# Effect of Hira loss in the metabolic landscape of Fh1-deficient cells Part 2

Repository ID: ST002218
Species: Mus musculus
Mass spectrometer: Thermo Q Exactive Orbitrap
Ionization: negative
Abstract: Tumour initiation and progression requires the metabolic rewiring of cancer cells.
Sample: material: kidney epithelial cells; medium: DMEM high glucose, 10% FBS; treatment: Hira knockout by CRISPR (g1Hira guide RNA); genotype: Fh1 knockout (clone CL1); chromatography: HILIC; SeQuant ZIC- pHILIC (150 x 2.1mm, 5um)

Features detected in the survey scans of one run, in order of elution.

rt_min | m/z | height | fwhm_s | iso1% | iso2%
17.08 | 80.917 | 1.8e5 | 116 | - | -
17.10 | 115.040 | 4.3e5 | 14 | - | -
17.10 | 102.056 | 4.0e5 | 62 | - | -
17.10 | 99.926 | 2.9e5 | 5 | - | -
17.10 | 78.959 | 2.0e5 | 23 | - | -
17.10 | 105.936 | 1.6e5 | 6 | - | -
17.10 | 134.895 | 1.3e5 | 6 | - | -
17.10 | 145.062 | 9.4e4 | 8 | - | -
17.14 | 94.993 | 4.8e5 | 8 | - | -
17.16 | 121.030 | 1.1e6 | 88 | - | -
17.16 | 73.030 | 6.0e5 | 90 | - | -
17.16 | 102.064 | 4.4e5 | 61 | - | -
17.25 | 94.981 | 8.2e5 | 10 | - | -
17.29 | 94.993 | 5.0e5 | 10 | - | -
17.31 | 117.019 | 6.2e5 | 28 | - | -
17.31 | 115.040 | 4.1e5 | 10 | - | -
17.31 | 109.041 | 1.3e5 | 97 | - | -
17.31 | 106.041 | 1.1e5 | 11 | - | -
17.33 | 94.981 | 8.3e5 | 8 | - | -
17.36 | 260.892 | 1.5e5 | 111 | - | -
17.36 | 206.047 | 1.2e5 | 116 | - | -
17.40 | 85.030 | 4.3e5 | 82 | 5 | -
17.40 | 140.919 | 1.3e5 | 116 | - | -
17.46 | 78.959 | 1.3e5 | 6 | - | -
17.50 | 115.040 | 4.2e5 | 8 | - | -
17.50 | 101.024 | 3.9e5 | 21 | - | -
17.52 | 167.058 | 1.1e5 | 262 | - | -
17.55 | 94.993 | 5.5e5 | 23 | - | -
17.55 | 180.958 | 1.1e5 | 57 | - | -
17.55 | 300.885 | 9.4e4 | 84 | - | -
17.57 | 158.944 | 2.9e5 | 111 | - | -
17.57 | 156.943 | 1.3e5 | 117 | - | -
17.59 | 78.959 | 1.3e5 | 11 | - | -
17.61 | 224.916 | 3.8e5 | 55 | - | -
17.61 | 266.929 | 9.9e4 | 14 | - | -
17.61 | 246.930 | 9.8e4 | 18 | - | -
17.61 | 312.012 | 9.1e4 | 29 | - | -
17.63 | 115.040 | 4.9e5 | 19 | - | -
17.63 | 370.873 | 3.0e5 | 6 | - | -
17.63 | 264.908 | 3.0e5 | 17 | - | -
